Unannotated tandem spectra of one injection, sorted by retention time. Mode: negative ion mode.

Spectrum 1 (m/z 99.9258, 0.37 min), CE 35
mass_to_charge=55.0186 y=3 / mass_to_charge=59.0136 y=100 / mass_to_charge=72.9928 y=8 / mass_to_charge=99.9255 y=17

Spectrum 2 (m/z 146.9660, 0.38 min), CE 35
mass_to_charge=57.9754 y=4 / mass_to_charge=61.9880 y=100

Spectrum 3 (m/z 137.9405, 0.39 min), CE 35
mass_to_charge=108.0214 y=3 / mass_to_charge=111.9371 y=100 / mass_to_charge=137.9401 y=29

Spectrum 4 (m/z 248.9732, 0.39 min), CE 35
mass_to_charge=61.9880 y=1 / mass_to_charge=248.9726 y=100

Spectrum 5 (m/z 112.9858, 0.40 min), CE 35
mass_to_charge=68.9955 y=100 / mass_to_charge=112.9853 y=4

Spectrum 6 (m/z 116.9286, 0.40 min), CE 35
mass_to_charge=100.9256 y=100

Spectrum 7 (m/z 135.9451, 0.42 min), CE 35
mass_to_charge=109.9416 y=100 / mass_to_charge=135.9445 y=27

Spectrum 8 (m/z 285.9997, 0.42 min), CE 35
mass_to_charge=59.0136 y=100 / mass_to_charge=99.9255 y=3 / mass_to_charge=100.9334 y=6 / mass_to_charge=116.9282 y=7 / mass_to_charge=141.9572 y=7 / mass_to_charge=142.9438 y=6 / mass_to_charge=158.9389 y=6 / mass_to_charge=201.9782 y=12 / mass_to_charge=225.9782 y=10 / mass_to_charge=226.8743 y=7

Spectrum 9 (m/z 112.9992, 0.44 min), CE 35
mass_to_charge=68.9955 y=100

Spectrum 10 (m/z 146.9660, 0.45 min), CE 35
mass_to_charge=57.9754 y=4 / mass_to_charge=61.9880 y=100

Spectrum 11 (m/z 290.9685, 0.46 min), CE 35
mass_to_charge=59.0135 y=11 / mass_to_charge=60.0169 y=2 / mass_to_charge=61.9881 y=100 / mass_to_charge=79.9571 y=4 / mass_to_charge=142.9438 y=7 / mass_to_charge=184.9544 y=2

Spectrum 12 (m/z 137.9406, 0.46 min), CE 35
mass_to_charge=108.0213 y=3 / mass_to_charge=111.9370 y=100 / mass_to_charge=137.9400 y=29

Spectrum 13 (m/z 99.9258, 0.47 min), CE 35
mass_to_charge=55.0186 y=2 / mass_to_charge=59.0135 y=100 / mass_to_charge=72.9927 y=7 / mass_to_charge=99.9254 y=14

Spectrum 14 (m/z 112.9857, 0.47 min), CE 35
mass_to_charge=68.9955 y=100 / mass_to_charge=112.9853 y=4

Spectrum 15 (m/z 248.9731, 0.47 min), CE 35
mass_to_charge=61.9881 y=1 / mass_to_charge=248.9727 y=100

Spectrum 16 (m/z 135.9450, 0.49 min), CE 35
mass_to_charge=109.9417 y=100 / mass_to_charge=135.9447 y=30

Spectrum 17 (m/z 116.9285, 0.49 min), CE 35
mass_to_charge=100.9256 y=100

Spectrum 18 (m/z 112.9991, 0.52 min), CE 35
mass_to_charge=68.9955 y=100

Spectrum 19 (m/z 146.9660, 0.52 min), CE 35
mass_to_charge=57.9753 y=4 / mass_to_charge=61.9880 y=100

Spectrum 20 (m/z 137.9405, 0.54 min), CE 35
mass_to_charge=108.0213 y=3 / mass_to_charge=111.9371 y=100 / mass_to_charge=137.9400 y=29

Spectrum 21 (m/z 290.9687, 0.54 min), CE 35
mass_to_charge=59.0135 y=12 / mass_to_charge=60.0169 y=2 / mass_to_charge=61.9881 y=100 / mass_to_charge=79.9571 y=4 / mass_to_charge=142.9438 y=7

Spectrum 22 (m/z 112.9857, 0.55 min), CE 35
mass_to_charge=68.9954 y=100 / mass_to_charge=112.9853 y=3

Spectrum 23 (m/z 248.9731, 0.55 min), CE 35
mass_to_charge=61.9881 y=1 / mass_to_charge=135.9446 y=1 / mass_to_charge=248.9727 y=100

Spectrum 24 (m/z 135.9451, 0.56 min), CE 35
mass_to_charge=109.9417 y=100 / mass_to_charge=135.9447 y=34

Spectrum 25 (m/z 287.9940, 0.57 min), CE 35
mass_to_charge=59.0135 y=100 / mass_to_charge=60.0168 y=13 / mass_to_charge=61.9880 y=2 / mass_to_charge=143.9514 y=3 / mass_to_charge=144.9517 y=5 / mass_to_charge=203.9723 y=4 / mass_to_charge=204.9730 y=11 / mass_to_charge=228.9736 y=8

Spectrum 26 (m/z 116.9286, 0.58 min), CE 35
mass_to_charge=59.0135 y=2 / mass_to_charge=100.9256 y=100

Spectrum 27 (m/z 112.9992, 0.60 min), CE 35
mass_to_charge=68.9954 y=100

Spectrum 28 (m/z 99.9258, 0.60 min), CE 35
mass_to_charge=59.0135 y=100 / mass_to_charge=72.9928 y=6 / mass_to_charge=99.9254 y=12

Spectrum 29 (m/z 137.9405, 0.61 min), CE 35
mass_to_charge=108.0214 y=3 / mass_to_charge=111.9370 y=100 / mass_to_charge=137.9400 y=28

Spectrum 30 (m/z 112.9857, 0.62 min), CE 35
mass_to_charge=68.9955 y=100 / mass_to_charge=112.9853 y=3

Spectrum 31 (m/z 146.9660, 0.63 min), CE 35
mass_to_charge=57.9753 y=4 / mass_to_charge=61.9880 y=100

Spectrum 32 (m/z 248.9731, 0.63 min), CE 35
mass_to_charge=61.9881 y=1 / mass_to_charge=79.9571 y=1 / mass_to_charge=135.9448 y=1 / mass_to_charge=248.9727 y=100

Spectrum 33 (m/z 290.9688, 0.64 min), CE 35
mass_to_charge=59.0135 y=11 / mass_to_charge=61.9881 y=100 / mass_to_charge=79.9571 y=5 / mass_to_charge=142.9439 y=6 / mass_to_charge=184.9544 y=2

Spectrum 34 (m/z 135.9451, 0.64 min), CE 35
mass_to_charge=109.9416 y=100 / mass_to_charge=135.9446 y=30

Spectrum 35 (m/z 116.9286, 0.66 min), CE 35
mass_to_charge=100.9255 y=100

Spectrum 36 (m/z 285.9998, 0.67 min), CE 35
mass_to_charge=59.0136 y=100 / mass_to_charge=100.9333 y=5 / mass_to_charge=116.9283 y=4 / mass_to_charge=135.9447 y=3 / mass_to_charge=141.9573 y=7 / mass_to_charge=142.9438 y=6 / mass_to_charge=158.9389 y=5 / mass_to_charge=201.9783 y=15 / mass_to_charge=225.9782 y=8 / mass_to_charge=226.8744 y=7

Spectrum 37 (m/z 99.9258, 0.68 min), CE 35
mass_to_charge=59.0135 y=100 / mass_to_charge=72.9927 y=7 / mass_to_charge=99.9254 y=12

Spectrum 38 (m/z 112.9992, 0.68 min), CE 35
mass_to_charge=68.9954 y=100

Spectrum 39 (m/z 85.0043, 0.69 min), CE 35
mass_to_charge=57.9931 y=7 / mass_to_charge=85.0040 y=100

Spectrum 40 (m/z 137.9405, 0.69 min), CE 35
mass_to_charge=108.0214 y=3 / mass_to_charge=111.9371 y=100 / mass_to_charge=137.9401 y=31

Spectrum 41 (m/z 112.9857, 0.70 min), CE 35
mass_to_charge=68.9955 y=100 / mass_to_charge=112.9853 y=3

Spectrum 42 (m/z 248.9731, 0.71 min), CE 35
mass_to_charge=61.9881 y=1 / mass_to_charge=79.9570 y=1 / mass_to_charge=135.9448 y=1 / mass_to_charge=169.0652 y=24 / mass_to_charge=248.9724 y=100

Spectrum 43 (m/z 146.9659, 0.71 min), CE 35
mass_to_charge=57.9754 y=3 / mass_to_charge=61.9881 y=100

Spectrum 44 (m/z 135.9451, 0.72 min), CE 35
mass_to_charge=109.9417 y=100 / mass_to_charge=135.9447 y=28

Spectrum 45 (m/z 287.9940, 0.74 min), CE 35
mass_to_charge=59.0135 y=100 / mass_to_charge=60.0169 y=13 / mass_to_charge=61.9880 y=2 / mass_to_charge=143.9516 y=2 / mass_to_charge=144.9517 y=4 / mass_to_charge=203.9724 y=4 / mass_to_charge=204.9733 y=10 / mass_to_charge=228.9737 y=9

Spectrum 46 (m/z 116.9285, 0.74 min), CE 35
mass_to_charge=100.9256 y=100

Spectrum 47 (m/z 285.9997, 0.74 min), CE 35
mass_to_charge=59.0135 y=100 / mass_to_charge=100.9333 y=4 / mass_to_charge=116.9281 y=5 / mass_to_charge=141.9571 y=7 / mass_to_charge=142.9437 y=5 / mass_to_charge=158.9385 y=5 / mass_to_charge=201.8661 y=3 / mass_to_charge=201.9781 y=13 / mass_to_charge=225.9781 y=9 / mass_to_charge=226.8738 y=6

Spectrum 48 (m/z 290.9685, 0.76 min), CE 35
mass_to_charge=59.0135 y=12 / mass_to_charge=61.9880 y=100 / mass_to_charge=79.9570 y=4 / mass_to_charge=142.9437 y=7

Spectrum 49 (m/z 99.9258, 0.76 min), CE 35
mass_to_charge=59.0135 y=100 / mass_to_charge=72.9928 y=9 / mass_to_charge=99.9254 y=13

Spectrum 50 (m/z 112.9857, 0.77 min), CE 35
mass_to_charge=68.9955 y=100 / mass_to_charge=112.9853 y=3

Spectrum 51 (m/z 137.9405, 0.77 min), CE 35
mass_to_charge=108.0214 y=2 / mass_to_charge=111.9372 y=100 / mass_to_charge=137.9401 y=29

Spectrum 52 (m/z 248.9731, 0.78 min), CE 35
mass_to_charge=61.9880 y=1 / mass_to_charge=169.0654 y=6 / mass_to_charge=248.9727 y=100

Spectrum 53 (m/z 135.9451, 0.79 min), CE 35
mass_to_charge=109.9418 y=100 / mass_to_charge=135.9447 y=29

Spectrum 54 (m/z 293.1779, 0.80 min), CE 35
mass_to_charge=61.9882 y=5 / mass_to_charge=96.9599 y=84 / mass_to_charge=193.1594 y=6 / mass_to_charge=214.9135 y=6 / mass_to_charge=220.1463 y=17 / mass_to_charge=221.1541 y=37 / mass_to_charge=232.9242 y=11 / mass_to_charge=236.1049 y=24 / mass_to_charge=274.8801 y=12 / mass_to_charge=293.1783 y=100

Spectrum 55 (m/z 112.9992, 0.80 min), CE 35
mass_to_charge=68.9954 y=100

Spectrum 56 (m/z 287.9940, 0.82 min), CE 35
mass_to_charge=59.0135 y=100 / mass_to_charge=60.0168 y=13 / mass_to_charge=143.9515 y=3 / mass_to_charge=144.9518 y=5 / mass_to_charge=203.9724 y=4 / mass_to_charge=204.9733 y=10 / mass_to_charge=228.9738 y=8

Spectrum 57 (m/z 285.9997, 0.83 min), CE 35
mass_to_charge=59.0135 y=100 / mass_to_charge=141.9571 y=8 / mass_to_charge=183.9676 y=2 / mass_to_charge=201.9780 y=14 / mass_to_charge=225.9780 y=10

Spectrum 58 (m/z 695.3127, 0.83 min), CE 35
mass_to_charge=205.1587 y=1 / mass_to_charge=277.1795 y=1 / mass_to_charge=285.1247 y=1 / mass_to_charge=427.1878 y=1 / mass_to_charge=447.1330 y=1 / mass_to_charge=653.3004 y=4 / mass_to_charge=695.3103 y=100

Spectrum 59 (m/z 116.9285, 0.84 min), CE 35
mass_to_charge=59.0135 y=3 / mass_to_charge=100.9256 y=100

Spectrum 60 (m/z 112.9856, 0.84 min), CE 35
mass_to_charge=68.9954 y=100 / mass_to_charge=112.9852 y=3

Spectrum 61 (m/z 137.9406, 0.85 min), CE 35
mass_to_charge=108.0215 y=3 / mass_to_charge=111.9372 y=100 / mass_to_charge=137.9402 y=32

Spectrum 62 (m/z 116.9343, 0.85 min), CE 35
mass_to_charge=99.9254 y=100

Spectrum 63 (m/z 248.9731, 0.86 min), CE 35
mass_to_charge=61.9881 y=1 / mass_to_charge=79.9571 y=1 / mass_to_charge=169.0653 y=8 / mass_to_charge=248.9726 y=100

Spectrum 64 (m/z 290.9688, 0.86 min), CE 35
mass_to_charge=59.0136 y=10 / mass_to_charge=61.9881 y=100 / mass_to_charge=79.9571 y=3 / mass_to_charge=142.9439 y=7 / mass_to_charge=184.9543 y=2

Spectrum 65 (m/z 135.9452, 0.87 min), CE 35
mass_to_charge=109.9416 y=100 / mass_to_charge=135.9445 y=32

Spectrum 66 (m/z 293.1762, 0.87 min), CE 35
mass_to_charge=61.9882 y=11 / mass_to_charge=96.9599 y=43 / mass_to_charge=193.1596 y=15 / mass_to_charge=214.9136 y=19 / mass_to_charge=220.1464 y=48 / mass_to_charge=221.1542 y=100 / mass_to_charge=232.9244 y=28 / mass_to_charge=236.1051 y=70 / mass_to_charge=274.8803 y=25 / mass_to_charge=293.1783 y=63

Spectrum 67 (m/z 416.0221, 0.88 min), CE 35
mass_to_charge=180.0603 y=92 / mass_to_charge=198.2139 y=97 / mass_to_charge=244.9753 y=100

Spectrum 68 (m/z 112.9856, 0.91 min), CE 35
mass_to_charge=68.9955 y=100 / mass_to_charge=112.9853 y=3

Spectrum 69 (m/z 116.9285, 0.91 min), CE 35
mass_to_charge=99.9255 y=100 / mass_to_charge=116.9282 y=83

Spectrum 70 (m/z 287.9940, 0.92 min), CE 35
mass_to_charge=59.0135 y=100 / mass_to_charge=60.0168 y=13 / mass_to_charge=143.9515 y=3 / mass_to_charge=144.9517 y=5 / mass_to_charge=203.9725 y=4 / mass_to_charge=204.9733 y=10 / mass_to_charge=228.9737 y=7

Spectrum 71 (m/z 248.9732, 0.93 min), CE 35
mass_to_charge=79.9571 y=1 / mass_to_charge=135.9448 y=1 / mass_to_charge=169.0654 y=10 / mass_to_charge=205.1591 y=3 / mass_to_charge=248.9727 y=100

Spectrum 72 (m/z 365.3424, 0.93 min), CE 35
mass_to_charge=123.9985 y=1 / mass_to_charge=365.3415 y=100

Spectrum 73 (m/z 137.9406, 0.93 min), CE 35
mass_to_charge=108.0212 y=2 / mass_to_charge=111.9370 y=100 / mass_to_charge=137.9399 y=26

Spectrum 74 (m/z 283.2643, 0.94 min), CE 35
mass_to_charge=283.2267 y=1 / mass_to_charge=283.2635 y=100 / mass_to_charge=283.3007 y=1

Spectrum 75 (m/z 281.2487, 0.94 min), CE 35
mass_to_charge=281.2115 y=1 / mass_to_charge=281.2187 y=1 / mass_to_charge=281.2478 y=100 / mass_to_charge=281.2844 y=1

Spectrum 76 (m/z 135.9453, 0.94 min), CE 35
mass_to_charge=109.9417 y=100 / mass_to_charge=135.9447 y=28

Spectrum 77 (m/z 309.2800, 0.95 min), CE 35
mass_to_charge=96.9597 y=4 / mass_to_charge=309.2794 y=100

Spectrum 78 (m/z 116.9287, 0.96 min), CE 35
mass_to_charge=100.9255 y=100

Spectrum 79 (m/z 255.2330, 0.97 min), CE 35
mass_to_charge=255.0684 y=1 / mass_to_charge=255.1057 y=1 / mass_to_charge=255.1998 y=1 / mass_to_charge=255.2323 y=100 / mass_to_charge=255.2576 y=1 / mass_to_charge=255.2637 y=1

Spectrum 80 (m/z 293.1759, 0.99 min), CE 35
mass_to_charge=71.0137 y=5 / mass_to_charge=96.9599 y=13 / mass_to_charge=136.0890 y=6 / mass_to_charge=192.1152 y=9 / mass_to_charge=193.1594 y=10 / mass_to_charge=205.1230 y=5 / mass_to_charge=220.1463 y=47 / mass_to_charge=221.1541 y=100 / mass_to_charge=236.1049 y=56 / mass_to_charge=293.1771 y=18

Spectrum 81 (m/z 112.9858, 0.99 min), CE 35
mass_to_charge=68.9955 y=100 / mass_to_charge=112.9854 y=4

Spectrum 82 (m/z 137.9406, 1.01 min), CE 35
mass_to_charge=92.0265 y=2 / mass_to_charge=108.0214 y=26 / mass_to_charge=111.9371 y=100 / mass_to_charge=137.9401 y=34

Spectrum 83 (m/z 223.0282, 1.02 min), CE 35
mass_to_charge=59.0135 y=2 / mass_to_charge=59.9669 y=2 / mass_to_charge=74.9905 y=17 / mass_to_charge=93.0010 y=9 / mass_to_charge=149.0093 y=20 / mass_to_charge=150.9887 y=1 / mass_to_charge=166.0630 y=1 / mass_to_charge=195.1387 y=1 / mass_to_charge=206.9965 y=7 / mass_to_charge=223.0278 y=100

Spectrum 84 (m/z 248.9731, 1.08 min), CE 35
mass_to_charge=61.9880 y=4 / mass_to_charge=79.9571 y=2 / mass_to_charge=93.0342 y=5 / mass_to_charge=134.8943 y=2 / mass_to_charge=205.1588 y=3 / mass_to_charge=248.9727 y=100

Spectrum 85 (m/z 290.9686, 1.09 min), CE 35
mass_to_charge=59.0136 y=8 / mass_to_charge=61.9881 y=100 / mass_to_charge=142.9438 y=7 / mass_to_charge=184.9545 y=2

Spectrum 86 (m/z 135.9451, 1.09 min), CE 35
mass_to_charge=109.9416 y=100 / mass_to_charge=135.9446 y=29

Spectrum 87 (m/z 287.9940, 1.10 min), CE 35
mass_to_charge=59.0135 y=100 / mass_to_charge=60.0168 y=12 / mass_to_charge=61.9880 y=3 / mass_to_charge=143.9515 y=3 / mass_to_charge=144.9517 y=4 / mass_to_charge=203.9724 y=4 / mass_to_charge=204.9730 y=10 / mass_to_charge=228.9735 y=8

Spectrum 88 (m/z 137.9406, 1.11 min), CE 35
mass_to_charge=108.0213 y=8 / mass_to_charge=111.9371 y=100 / mass_to_charge=137.9400 y=27

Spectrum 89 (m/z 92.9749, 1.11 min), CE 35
mass_to_charge=59.0136 y=7 / mass_to_charge=60.0169 y=5 / mass_to_charge=64.0064 y=60 / mass_to_charge=65.0143 y=100 / mass_to_charge=65.9983 y=31 / mass_to_charge=92.9746 y=9

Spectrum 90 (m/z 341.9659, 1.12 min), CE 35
mass_to_charge=61.9880 y=5 / mass_to_charge=68.9954 y=58 / mass_to_charge=112.9852 y=100

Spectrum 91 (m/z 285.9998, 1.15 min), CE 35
mass_to_charge=59.0135 y=100 / mass_to_charge=116.9282 y=2 / mass_to_charge=141.9569 y=7 / mass_to_charge=158.9388 y=2 / mass_to_charge=201.9781 y=11 / mass_to_charge=225.9781 y=10 / mass_to_charge=226.8740 y=3

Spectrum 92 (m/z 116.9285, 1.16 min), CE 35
mass_to_charge=59.0135 y=5 / mass_to_charge=99.9254 y=2 / mass_to_charge=100.9255 y=100 / mass_to_charge=101.9237 y=9 / mass_to_charge=101.9297 y=2

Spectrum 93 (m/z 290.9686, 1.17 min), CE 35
mass_to_charge=59.0135 y=9 / mass_to_charge=61.9880 y=100 / mass_to_charge=142.9437 y=7 / mass_to_charge=184.9543 y=2

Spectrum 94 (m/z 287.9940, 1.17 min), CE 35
mass_to_charge=59.0135 y=100 / mass_to_charge=143.9514 y=8 / mass_to_charge=161.9620 y=3 / mass_to_charge=203.9723 y=16 / mass_to_charge=227.9724 y=10

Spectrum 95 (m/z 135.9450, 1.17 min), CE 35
mass_to_charge=109.9417 y=100 / mass_to_charge=135.9447 y=31

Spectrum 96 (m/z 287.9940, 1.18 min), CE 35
mass_to_charge=59.0134 y=100 / mass_to_charge=60.0167 y=13 / mass_to_charge=61.9879 y=3 / mass_to_charge=143.9514 y=3 / mass_to_charge=144.9516 y=5 / mass_to_charge=162.9621 y=2 / mass_to_charge=203.9724 y=4 / mass_to_charge=204.9732 y=12 / mass_to_charge=212.0471 y=2 / mass_to_charge=228.9736 y=9

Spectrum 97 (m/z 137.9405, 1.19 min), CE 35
mass_to_charge=108.0213 y=2 / mass_to_charge=111.9370 y=100 / mass_to_charge=137.9400 y=34

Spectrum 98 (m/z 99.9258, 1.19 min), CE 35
mass_to_charge=59.0135 y=100 / mass_to_charge=72.9928 y=9 / mass_to_charge=99.9254 y=11

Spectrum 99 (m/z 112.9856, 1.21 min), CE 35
mass_to_charge=68.9955 y=100 / mass_to_charge=112.9853 y=3

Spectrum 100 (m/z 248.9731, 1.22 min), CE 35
mass_to_charge=61.9880 y=1 / mass_to_charge=93.0346 y=1 / mass_to_charge=135.9444 y=1 / mass_to_charge=178.9834 y=1 / mass_to_charge=216.9104 y=1 / mass_to_charge=248.9727 y=100

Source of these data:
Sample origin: Homo sapiens
MS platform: Thermo Orbitrap Fusion Lumos Tribrid
Study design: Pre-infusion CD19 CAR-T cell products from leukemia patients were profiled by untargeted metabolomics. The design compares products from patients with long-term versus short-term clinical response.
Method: HILIC negative mode
Material: pre-infusion CD19 CAR-T cells
Clinical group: leukemia
Sample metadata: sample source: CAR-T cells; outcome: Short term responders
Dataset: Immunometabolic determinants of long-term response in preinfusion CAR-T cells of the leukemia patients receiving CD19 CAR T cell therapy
